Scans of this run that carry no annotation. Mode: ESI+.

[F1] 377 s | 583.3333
129.0910/102
159.1125/109
210.1478/201
213.0653/106
252.1069/102
265.1519/118
269.1955/111
270.1629/136
279.1706/106
283.1418/104
334.2781/120
336.1730/102
340.1843/102
353.2096/104
415.2192/488
518.2493/104
581.3781/132
583.3339/999

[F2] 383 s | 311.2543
143.0936/65
171.1149/59
178.1340/53
179.1235/72
191.1840/58
193.1954/51
203.1577/51
204.9146/59
207.1787/75
227.0099/57
274.2146/54
281.2674/78
284.2312/52
291.1174/62
291.2323/59
309.1341/83
309.2387/377
311.2548/999

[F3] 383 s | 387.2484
129.0670/87
138.0301/87
149.0248/82
170.1555/81
179.0704/136
209.2478/82
215.1101/91
256.1426/307
259.1453/81
271.1385/91
284.1205/94
297.9451/107
309.2391/81
321.2068/81
322.3099/79
355.1121/86
385.2422/126
387.2493/999

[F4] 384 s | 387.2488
105.0680/81
119.0788/87
125.0549/104
166.0989/87
191.1715/81
215.1040/193
256.1386/159
257.1883/110
258.1886/83
262.1819/89
271.8863/113
273.1478/94
311.2581/100
329.2501/187
356.2926/83
369.2814/96
385.2328/378
387.2490/999

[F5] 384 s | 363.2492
151.1150/58
190.1315/51
193.0851/98
194.0912/51
213.1612/50
257.9965/59
279.1507/50
281.0960/52
287.3107/76
293.2096/48
305.1509/50
306.2784/49
323.1555/84
332.2544/50
361.1375/999
361.1938/54
361.2316/78
363.2493/529

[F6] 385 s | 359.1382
160.1198/6
217.0786/8
217.1958/6
229.0807/8
231.1560/6
277.1855/6
279.1925/9
299.1971/18
321.2032/9
323.1630/22
324.1687/15
331.7140/6
339.2158/8
356.2920/12
357.0995/8
357.2047/9
357.2912/7
359.1390/999

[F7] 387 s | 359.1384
185.1281/5
299.1955/14
323.1612/37
324.1706/10
359.1394/999

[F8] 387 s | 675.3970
301.1814/93
323.1581/47
339.2492/234
340.2506/87
359.1376/999
360.1407/182
361.1348/360
362.1418/49

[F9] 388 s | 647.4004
309.2395/373
310.2421/53
311.2555/999
312.2587/238
359.1385/368
360.1387/100
361.1396/109

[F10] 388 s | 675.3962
185.1346/41
202.0049/47
225.1727/50
301.1798/58
323.1620/70
339.2538/319
340.2521/61
341.1653/41
341.2597/57
359.1387/999
360.1417/368
361.1380/295
362.1414/57
363.1409/46
495.3159/42

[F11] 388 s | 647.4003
309.2405/339
310.2441/62
311.2567/999
312.2581/217
359.1376/296
360.1396/111
361.1386/96

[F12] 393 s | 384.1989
131.0932/74
137.0580/81
149.0954/77
160.0907/74
161.1324/77
216.1213/80
257.1215/123
279.1741/102
281.1378/71
288.2282/74
305.2114/232
307.2247/90
319.1538/84
320.2340/72
323.2542/75
329.1673/74
369.2510/75
384.1992/999

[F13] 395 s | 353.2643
115.1076/56
120.0930/66
125.0683/63
137.0580/286
139.9612/63
149.0928/80
159.1191/104
166.1014/60
193.1898/65
195.1395/74
277.2155/104
301.1775/92
305.2110/703
306.2131/196
308.2224/76
351.2687/66
351.2926/113
353.2652/999

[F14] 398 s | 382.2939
105.0689/52
120.0821/53
144.1037/255
145.1117/47
147.0875/48
191.1373/42
216.1120/52
276.2318/56
307.2191/102
313.1715/64
335.2031/65
350.2677/999
351.2719/255
352.2745/63
353.2021/46
357.2003/42
382.2941/308

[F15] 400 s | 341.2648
117.0590/69
121.0284/90
135.0028/88
137.9951/73
143.0009/73
157.1030/98
183.1118/76
207.1115/88
231.1732/73
235.1299/83
263.1273/71
299.0697/74
299.1971/93
304.2305/98
321.2391/78
323.1870/74
331.7287/90
341.2665/999

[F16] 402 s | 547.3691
111.0445/68
153.0780/84
154.0918/75
165.0388/83
178.1369/84
196.1363/71
209.1098/71
220.0623/68
261.1809/77
285.2323/87
311.2466/94
337.0460/74
347.2325/144
360.0880/65
529.2997/72
530.3947/68
545.3220/72
547.3747/999

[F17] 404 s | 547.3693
99.0390/44
147.1165/45
180.1800/44
279.2273/45
311.2557/57
323.1826/52
324.6763/48
347.2305/75
368.2152/46
396.6577/62
407.2715/46
432.2416/46
435.8223/53
458.2151/52
544.3354/73
545.2887/46
545.3352/70
547.3736/999

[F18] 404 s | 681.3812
145.1030/83
149.0978/74
251.1176/97
280.1559/125
311.2510/82
337.0933/76
337.2139/91
371.0429/76
382.2697/140
382.3217/79
394.2751/91
425.2096/255
426.2216/153
479.1628/82
507.2943/122
556.8143/77
678.4928/102
681.3782/999

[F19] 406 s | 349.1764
91.0543/80
105.0680/82
131.0862/82
151.1534/74
213.1593/77
219.0771/85
233.1745/71
271.1713/80
289.1749/86
309.2025/999
310.2064/300
311.2127/80
312.2458/85
323.2361/79
330.2404/79
331.2574/82
347.1649/71
349.1794/121

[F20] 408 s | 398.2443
111.0633/74
139.1079/77
145.0191/108
149.1319/118
153.0090/105
153.0952/83
169.1007/79
173.1334/83
177.1686/81
249.1139/89
257.1566/74
257.1821/77
282.1984/95
318.2426/87
355.1349/81
378.6531/79
395.3080/176
398.2476/999

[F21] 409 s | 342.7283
105.0007/140
111.1161/488
137.0639/157
163.0302/163
184.1120/435
199.1677/219
200.1210/267
209.1291/163
227.1481/132
238.0902/152
287.2277/140
298.7025/999
299.2033/373
306.1880/233
324.1555/194
326.2812/135
327.2058/132
342.7272/429

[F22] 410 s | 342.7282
96.0863/522
111.1172/843
112.0238/622
156.0296/644
165.1666/555
183.1414/566
184.1123/566
199.1712/688
200.1239/555
206.0844/533
225.9467/677
245.2311/599
256.0947/555
298.7102/722
299.7032/599
301.1383/999
319.1964/610
328.2001/577

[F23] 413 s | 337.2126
133.0027/106
137.1360/123
161.1322/122
167.0338/106
253.1665/110
261.1870/108
263.2356/152
264.1772/106
265.1518/114
281.2594/108
307.1921/158
318.2302/999
318.7294/357
319.1924/596
319.2329/203
324.7011/114
327.2368/727
327.7360/349

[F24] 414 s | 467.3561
253.2528/109
263.2360/254
281.2495/301
282.2447/81
318.2313/407
318.7313/172
319.1927/173
319.2352/79
327.2369/155
327.7414/81
337.2045/999
338.2106/402
355.2151/320
356.2207/144
458.3524/330
458.8554/128
459.3488/104
467.3567/712

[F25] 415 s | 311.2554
309.2047/410
311.2565/999

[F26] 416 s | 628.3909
210.1485/112
250.1438/40
254.1492/22
274.1428/114
275.1426/26
281.2548/28
312.2656/31
321.2402/39
327.2277/25
329.2047/49
333.1547/23
348.2857/28
388.2079/475
389.2110/129
390.2143/41
501.2934/63
502.2915/44
628.3936/999

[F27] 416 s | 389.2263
128.0641/53
159.1175/62
165.0898/60
167.0339/59
177.1129/71
219.0388/53
230.1212/62
277.9150/56
309.2011/275
310.2068/128
311.2145/86
311.2535/83
321.2419/999
322.2435/289
325.2250/57
327.1553/68
332.7334/55
387.2526/68

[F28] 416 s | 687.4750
219.0954/204
245.2899/51
317.2101/56
321.2393/999
322.2437/268
337.2065/58
387.2506/284
388.2514/153
389.2264/221
390.2327/86
390.2672/77
392.2896/70
399.2674/52
463.3759/52
541.1786/49
620.4867/66
635.4536/48
684.3387/51

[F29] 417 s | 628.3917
120.0406/64
131.0726/41
200.1591/33
206.8164/41
207.0999/35
210.1483/105
263.1721/37
274.1410/156
311.2505/42
329.2065/38
345.2340/59
346.1643/52
348.2807/64
388.2086/303
389.2129/85
490.4949/41
541.3452/34
628.3950/999

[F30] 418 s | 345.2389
119.0961/82
122.1035/58
145.0117/62
147.1140/66
154.0223/71
163.1545/73
164.1118/69
167.1444/57
191.1839/57
201.1428/54
233.2244/92
236.0735/76
240.0779/54
263.2369/55
281.2450/97
295.1893/71
343.2220/108
345.2383/999

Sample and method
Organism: Cyanobacteria
Instrument: maXis
Preparation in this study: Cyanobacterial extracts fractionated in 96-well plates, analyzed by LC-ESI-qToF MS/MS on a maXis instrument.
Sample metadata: method: LC-ESI-qToF MS/MS, maXis
Project: Cyanobacteria
